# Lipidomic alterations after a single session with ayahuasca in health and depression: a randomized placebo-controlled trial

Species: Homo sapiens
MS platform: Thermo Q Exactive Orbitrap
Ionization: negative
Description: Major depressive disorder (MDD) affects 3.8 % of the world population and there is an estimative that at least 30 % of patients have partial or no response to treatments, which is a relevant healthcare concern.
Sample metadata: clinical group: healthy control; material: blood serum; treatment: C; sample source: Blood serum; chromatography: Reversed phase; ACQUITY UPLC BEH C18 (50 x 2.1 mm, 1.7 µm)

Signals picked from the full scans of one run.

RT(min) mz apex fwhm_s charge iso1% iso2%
7.62 141.011 2.4e5 13 - - -
7.62 348.876 1.2e5 31 - - -
7.62 183.033 9.5e4 14 - - -
7.62 155.108 8.2e4 14 - - -
7.63 140.913 8.4e4 27 - - -
7.63 396.983 8.1e4 11 - - -
7.65 148.970 2.0e5 23 - - -
7.65 334.897 1.7e5 26 - - -
7.66 147.963 1.3e5 25 - - -
7.66 197.963 1.3e5 37 - - -
7.67 216.919 1.1e5 10 - - -
7.67 361.187 8.2e4 21 - - -
7.68 393.905 1.0e5 26 - - -
7.68 145.087 9.5e4 21 - - -
7.68 190.895 9.2e4 20 - - -
7.70 469.885 1.1e5 24 - - -
7.70 146.972 1.1e5 25 - - -
7.70 218.963 8.4e4 13 - - -
7.71 391.908 4.2e5 26 - - -
7.72 278.001 2.5e5 35 - - -
7.72 125.043 9.2e4 13 - - -
7.75 141.012 2.2e5 13 - - -
7.75 407.187 8.5e4 10 - - -
7.75 356.977 8.1e4 14 - - -
7.75 123.056 7.8e4 16 - - -
7.77 365.889 9.4e4 24 - - -
7.78 209.969 3.9e5 31 - - -
7.78 295.920 1.2e5 34 - - -
7.78 357.192 7.7e4 18 - - -
7.80 465.280 1.7e5 10 - - -
7.80 188.898 1.4e5 26 - - -
7.82 141.012 1.8e5 7 - - -
7.82 385.971 1.1e5 23 - - -
7.83 415.234 9.2e4 16 - - -
7.83 149.009 8.7e4 8 - - -
7.83 410.163 8.6e4 16 - - -
7.85 158.989 1.2e5 76 - - -
7.85 275.026 1.0e5 30 - - -
7.85 512.838 9.9e4 20 - - -
7.85 259.119 8.2e4 10 - - -
7.86 274.972 2.8e5 44 - - -
7.86 141.011 2.2e5 14 - - -
7.86 141.024 1.2e5 16 - - -
7.86 333.156 9.7e4 21 - - -
7.86 393.171 8.5e4 10 - - -
7.86 433.955 8.2e4 19 - - -
7.86 131.061 7.9e4 27 - - -
7.87 580.362 1.9e5 14 1 36 -
7.87 442.867 1.0e5 23 - - -
7.87 289.909 1.0e5 38 - - -
7.87 305.161 7.9e4 9 - - -
7.88 271.119 1.1e5 16 - - -
7.88 408.870 1.0e5 25 - - -
7.89 430.835 1.4e5 37 - - -
7.89 375.166 9.5e4 27 - - -
7.89 327.254 8.5e4 13 - - -
7.91 221.067 2.6e5 3 - - -
7.91 178.095 1.2e5 15 - - -
7.91 313.239 9.2e4 19 - - -
7.91 654.809 8.6e4 4 - - -
7.92 141.063 1.2e5 12 - - -
7.93 276.943 1.4e5 41 - - -
7.93 572.805 8.5e4 28 - - -
7.94 415.233 9.4e4 7 - - -
7.94 418.913 8.1e4 24 - - -
7.94 371.208 7.7e4 12 - - -
7.96 130.992 1.3e5 38 - - -
7.97 567.225 2.4e5 34 - - -
7.97 599.216 1.3e5 15 - - -
7.97 171.066 9.4e4 13 - - -
7.97 365.032 9.1e4 7 - - -
7.97 452.073 8.9e4 7 - - -
7.97 291.008 8.4e4 6 - - -
7.98 549.260 1.1e5 6 - - -
7.98 123.056 1.1e5 6 - - -
7.98 142.012 9.9e4 19 - - -
7.98 285.207 7.9e4 34 - - -
7.99 255.124 1.2e5 9 - - -
7.99 200.174 1.2e5 25 - - -
7.99 377.003 1.0e5 6 - - -
8.01 597.255 1.2e5 9 - - -
8.01 157.051 1.2e5 57 - - -
8.01 113.061 1.0e5 56 - - -
8.02 231.087 9.8e4 35 - - -
8.02 393.171 8.9e4 7 - - -
8.03 624.236 1.9e5 44 - - -
8.03 472.286 1.4e5 8 - - -
8.03 534.821 1.2e5 7 - - -
8.03 569.223 1.0e5 30 - - -
8.04 843.595 4.8e5 11 - - -
8.04 137.027 4.3e5 13 - - -
8.04 125.900 1.2e5 4 - - -
8.04 359.208 1.1e5 9 - - -
8.04 257.103 1.0e5 4 - - -
8.04 352.949 9.0e4 11 - - -
8.04 183.005 8.1e4 15 - - -
8.04 372.865 7.8e4 10 - - -
8.05 301.166 1.4e5 22 - - -
8.05 159.103 1.1e5 30 - - -
8.05 445.243 1.1e5 19 - - -
8.05 225.113 9.1e4 13 - - -
8.05 287.150 7.9e4 4 - - -
8.07 548.258 3.1e5 38 - - -
8.07 789.613 1.9e5 21 - - -
8.07 300.263 1.6e5 16 - - -
8.07 431.030 1.2e5 12 - - -
8.07 227.129 1.2e5 11 - - -
8.07 319.034 1.1e5 27 - - -
8.08 379.252 2.4e5 23 - - -
8.08 180.067 1.7e5 46 - - -
8.08 425.053 1.1e5 14 - - -
8.08 254.907 9.3e4 9 - - -
8.08 131.061 8.8e4 6 - - -
8.09 178.124 1.2e5 16 - - -
8.09 459.262 8.7e4 7 - - -
8.09 122.033 8.6e4 4 - - -
8.09 403.233 8.2e4 7 - - -
8.11 241.181 1.5e5 7 - - -
8.11 479.287 1.4e5 11 - - -
8.11 868.607 1.2e5 24 - - -
8.11 495.343 1.2e5 8 - - -
8.11 301.129 9.9e4 3 - - -
8.11 163.040 9.7e4 103 - - -
8.11 595.276 9.7e4 6 - - -
8.12 140.973 1.2e5 4 - - -
8.12 408.286 1.1e5 6 - - -
8.12 332.884 1.1e5 21 - - -
8.12 246.994 8.7e4 21 - - -
8.13 685.600 1.6e5 11 - - -
8.13 141.024 1.2e5 12 - - -
8.13 412.896 1.1e5 7 - - -
8.14 465.582 2.1e5 10 1 38 -
8.14 173.082 1.4e5 14 - - -
8.14 112.002 9.2e4 10 - - -
8.15 271.228 1.5e5 44 - - -
8.15 717.463 1.3e5 5 - - -
8.15 382.012 1.1e5 12 - - -
8.15 621.299 1.1e5 14 - - -
8.15 100.934 1.1e5 8 - - -
8.15 118.041 1.0e5 9 - - -
8.15 229.045 1.0e5 8 - - -
8.15 597.255 8.6e4 6 - - -
8.17 775.613 2.4e5 5 - - -
8.17 411.348 1.9e5 30 - - -
8.17 178.095 1.2e5 7 - - -
8.17 375.203 1.1e5 20 - - -
8.17 452.073 1.0e5 9 - - -
8.17 371.170 9.1e4 8 - - -
8.17 171.020 8.7e4 12 - - -
8.18 818.590 1.7e5 13 - - -
8.18 509.351 1.5e5 4 - - -
8.18 183.033 1.5e5 30 - - -
8.18 397.332 1.4e5 10 - - -
8.19 217.108 1.5e5 29 - - -
8.19 355.978 1.2e5 8 - - -
8.20 141.011 2.6e5 18 - - -
8.20 337.311 1.8e5 5 - - -
8.20 213.015 1.4e5 27 - - -
8.20 283.192 1.2e5 7 - - -
8.20 229.144 1.1e5 16 - - -
8.21 857.519 3.4e5 6 1 72 -
8.21 597.218 2.3e5 45 - - -
8.21 199.134 1.6e5 45 - - -
8.21 225.113 1.1e5 10 - - -
8.21 141.092 1.0e5 16 - - -
8.23 168.030 1.0e5 15 - - -
8.24 431.228 1.2e5 14 - - -
8.24 333.155 1.0e5 18 - - -
8.24 376.296 8.8e4 9 - - -
8.25 270.252 1.8e5 29 - - -
8.25 417.340 1.7e5 16 - - -
8.25 431.337 1.3e5 4 - - -
8.25 401.219 1.3e5 20 - - -
8.25 125.097 1.2e5 14 - - -
8.25 440.250 1.1e5 7 - - -
8.25 688.365 1.1e5 6 - - -
8.25 241.145 1.0e5 15 - - -
8.25 278.001 1.0e5 4 - - -
8.25 157.051 9.0e4 10 - - -
8.26 833.519 2.7e5 5 1 67 -
8.26 336.910 1.6e5 22 - - -
8.26 229.108 1.4e5 16 - - -
8.26 361.187 1.3e5 16 - - -
8.26 357.192 1.2e5 26 - - -
8.26 301.078 1.2e5 43 - - -
8.26 252.979 1.1e5 5 - - -
8.26 599.215 1.1e5 8 - - -
8.26 245.103 9.8e4 4 - - -
8.28 217.013 2.8e5 32 - - -
8.28 445.268 1.9e5 6 - - -
8.28 485.214 1.3e5 27 - - -
8.28 287.045 1.1e5 9 - - -
8.29 468.247 2.8e5 33 - - -
8.29 466.434 1.9e5 16 - - -
8.29 202.997 1.1e5 6 - - -
8.29 341.270 1.0e5 9 - - -
8.30 465.430 3.8e5 23 - - -
8.30 203.991 1.5e5 6 - - -
8.30 461.240 1.3e5 7 - - -
8.30 227.129 1.2e5 16 - - -
8.30 360.977 1.1e5 12 - - -
8.31 137.027 3.6e5 6 - - -
8.31 242.221 2.4e5 36 - - -
8.31 621.298 1.6e5 10 - - -
8.31 586.335 1.6e5 4 - - -
8.31 565.267 1.5e5 9 - - -
8.31 256.946 1.2e5 13 - - -
8.31 203.983 1.2e5 8 - - -
8.33 280.236 1.8e5 26 - - -
8.33 285.207 1.5e5 19 - - -
8.33 159.102 1.4e5 4 - - -
8.33 517.280 1.4e5 10 - - -
8.33 331.176 1.3e5 13 - - -
8.33 327.145 1.2e5 10 - - -
8.33 257.240 1.2e5 21 - - -
8.34 417.340 1.9e5 7 - - -
8.34 418.913 1.5e5 11 - - -
8.34 474.853 1.5e5 48 - - -
8.34 318.995 1.4e5 24 - - -
8.34 345.228 1.0e5 13 - - -
8.34 125.043 1.0e5 11 - - -
8.35 463.293 2.0e5 17 - - -
8.35 487.210 1.7e5 7 - - -
8.35 446.260 1.6e5 9 - - -
8.35 315.181 1.5e5 4 - - -
8.35 257.103 1.5e5 21 - - -
8.35 396.984 1.2e5 8 - - -
8.35 447.335 9.6e4 7 - - -
8.36 775.613 4.9e5 3 - - -
8.36 520.241 4.7e5 56 - - -
8.36 466.576 1.8e5 16 - - -
8.36 449.099 1.6e5 24 - - -
8.36 415.233 1.6e5 32 - - -
8.36 192.139 1.4e5 31 - - -
8.36 209.004 1.4e5 21 - - -
8.36 431.030 1.3e5 10 - - -
8.36 285.026 1.3e5 10 - - -
8.36 499.270 1.3e5 10 - - -
8.36 126.987 1.0e5 8 - - -
8.37 437.277 5.1e5 45 1 34 -
8.37 778.587 4.1e5 7 1 68 -
8.37 731.477 2.4e5 48 - - -
8.37 817.580 2.1e5 7 - - -
8.37 228.205 2.1e5 47 - - -
8.37 660.554 1.6e5 9 - - -
8.37 517.302 1.4e5 7 - - -
8.37 327.254 1.4e5 19 - - -
8.37 173.118 1.2e5 9 - - -
8.37 200.945 1.1e5 5 - - -
8.39 253.217 2.4e5 24 - - -
8.39 359.208 1.6e5 11 - - -
8.39 375.203 1.4e5 10 - - -
8.39 389.182 1.4e5 5 - - -
8.39 431.228 1.3e5 6 - - -
8.39 495.318 1.2e5 7 - - -
8.39 479.287 1.1e5 4 - - -
8.39 299.186 1.0e5 7 - - -
8.40 203.991 1.2e5 5 - - -
8.40 227.092 1.1e5 8 - - -
8.41 465.045 3.7e5 9 1 40 -
8.41 196.994 1.5e5 19 - - -
8.41 280.974 1.3e5 3 - - -
8.41 200.174 1.2e5 9 - - -
8.41 158.989 1.0e5 9 - - -
8.42 525.251 2.0e5 7 - - -
8.42 525.330 1.9e5 5 - - -
8.42 463.328 1.6e5 12 - - -
8.42 485.307 1.6e5 5 - - -
8.44 137.027 3.9e5 12 - - -
8.44 563.234 3.9e5 7 - - -
8.44 427.214 1.6e5 3 - - -
8.44 390.915 1.1e5 5 - - -
8.45 465.571 4.6e5 10 - - -
8.45 141.021 3.3e5 41 - - -
8.45 859.533 1.8e5 10 - - -
8.45 616.272 1.5e5 10 - - -
8.45 141.061 1.5e5 24 - - -
8.45 457.281 1.5e5 7 - - -
8.45 343.176 1.4e5 7 - - -
8.45 494.899 1.3e5 6 - - -
8.45 187.134 1.3e5 14 - - -
8.45 224.993 1.2e5 7 - - -
8.45 168.030 1.2e5 5 - - -
8.45 378.059 1.2e5 7 - - -
8.45 283.192 1.1e5 7 - - -
8.46 165.041 1.8e5 3 - - -
8.46 358.946 1.4e5 12 - - -
8.46 302.999 1.3e5 6 - - -
8.46 519.349 1.3e5 4 - - -
8.46 139.023 1.3e5 7 - - -
8.46 264.946 9.4e4 10 - - -
8.47 568.362 2.6e5 6 - - -
8.47 299.150 2.0e5 26 - - -
8.47 300.081 1.9e5 18 - - -
8.47 201.077 1.3e5 19 - - -
8.47 599.213 1.0e5 7 - - -
8.49 505.213 2.5e5 6 - - -
8.49 841.578 2.0e5 33 - - -
8.49 329.160 1.8e5 29 - - -
8.49 701.464 1.7e5 4 - - -
8.49 387.203 1.6e5 21 - - -
8.49 588.307 1.5e5 15 - - -
8.49 287.045 1.1e5 6 - - -
8.50 418.914 2.1e5 13 - - -
8.50 366.271 1.7e5 20 - - -
8.50 285.026 1.4e5 4 - - -
8.50 371.208 1.3e5 10 - - -
8.50 351.220 1.1e5 11 - - -
8.51 593.515 1.9e5 12 - - -
8.51 357.192 1.8e5 7 - - -
8.52 423.384 3.6e5 41 - - -
8.52 816.576 3.3e5 22 - - -
8.52 407.265 2.7e5 35 - - -
8.52 565.267 2.3e5 12 - - -
8.52 537.488 2.3e5 23 - - -
8.52 694.248 2.1e5 24 - - -
8.52 267.233 2.1e5 32 - - -
8.52 446.260 2.0e5 4 - - -
8.52 257.139 1.8e5 8 - - -
8.52 375.166 1.8e5 20 - - -
8.52 625.287 1.8e5 7 - - -
8.52 300.263 1.7e5 15 - - -
8.52 396.983 1.7e5 16 - - -
8.52 676.292 1.7e5 13 - - -
8.52 529.270 1.5e5 22 - - -
8.52 913.557 1.4e5 3 - - -
8.52 363.043 1.4e5 7 - - -
8.52 717.589 1.4e5 6 - - -
8.52 215.129 1.2e5 13 - - -
8.53 407.282 4.8e5 30 - - -
8.53 337.236 3.6e5 35 - - -
8.53 259.155 2.0e5 17 - - -
8.53 140.972 1.8e5 48 - - -
8.53 685.600 1.8e5 15 - - -
8.53 178.124 1.7e5 28 - - -
8.53 466.040 1.5e5 10 - - -
8.53 148.970 1.2e5 10 - - -
8.54 687.541 2.3e5 7 - - -
8.54 298.156 1.8e5 35 - - -
8.54 567.224 1.8e5 7 - - -
8.54 301.011 1.7e5 16 - - -
8.54 224.023 1.6e5 9 - - -
8.54 200.945 1.3e5 4 - - -
8.54 116.080 1.0e5 29 - - -
8.56 840.576 4.0e5 25 - - -
8.56 217.013 3.7e5 65 - - -
8.56 162.020 2.2e5 20 - - -
8.56 274.962 1.7e5 18 - - -
8.56 112.982 1.4e5 9 - - -
8.56 605.251 1.4e5 4 - - -
8.56 291.008 1.3e5 14 - - -
8.56 159.103 1.1e5 8 - - -
8.56 331.177 1.0e5 4 - - -
8.57 173.118 2.0e5 19 - - -
8.57 665.317 1.9e5 10 - - -
8.57 441.018 1.8e5 21 - - -
8.57 376.296 1.5e5 9 - - -
8.57 283.191 1.3e5 16 - - -
8.57 318.995 1.3e5 14 - - -
8.57 405.213 1.2e5 16 - - -
8.58 243.160 1.5e5 35 - - -
8.58 241.145 1.5e5 13 - - -
8.58 453.394 1.4e5 18 - - -
8.61 778.587 2.4e5 6 - - -
8.61 466.265 2.1e5 6 - - -
8.61 776.616 2.1e5 3 - - -
8.61 101.061 2.0e5 80 - - -
8.61 647.511 1.8e5 26 - - -
8.62 544.231 3.9e5 9 - - -
8.62 465.032 3.4e5 7 3 106 -
8.62 847.626 3.3e5 24 - - -
8.62 563.275 2.5e5 23 - - -
8.62 629.340 2.5e5 15 - - -
8.62 793.568 2.4e5 40 - - -
8.62 336.964 2.3e5 37 - - -
8.62 675.542 1.9e5 10 - - -
8.62 245.997 1.5e5 13 - - -
8.62 157.050 1.3e5 12 - - -
8.62 401.219 1.3e5 15 - - -
8.62 868.608 1.2e5 11 - - -
8.63 545.284 3.8e5 37 - - -
8.63 515.281 3.3e5 28 - - -
8.63 203.029 1.9e5 27 - - -
8.63 116.579 1.9e5 61 - - -
8.63 199.134 1.8e5 9 - - -
8.63 116.453 1.4e5 33 - - -
8.63 300.081 1.4e5 4 - - -
8.63 122.033 1.3e5 8 - - -
8.63 213.113 9.7e4 8 - - -
8.64 141.061 1.6e5 12 - - -
8.64 375.203 1.4e5 4 - - -
8.66 421.309 5.0e5 4 1 26 -
8.66 465.582 3.5e5 12 - - -
8.66 228.045 2.3e5 23 - - -
8.66 314.980 1.8e5 20 - - -
8.66 146.025 1.8e5 5 - - -
8.66 431.337 1.8e5 4 - - -
8.66 327.254 1.4e5 8 - - -
8.67 408.287 1.7e5 26 - - -
8.67 356.965 1.5e5 9 - - -
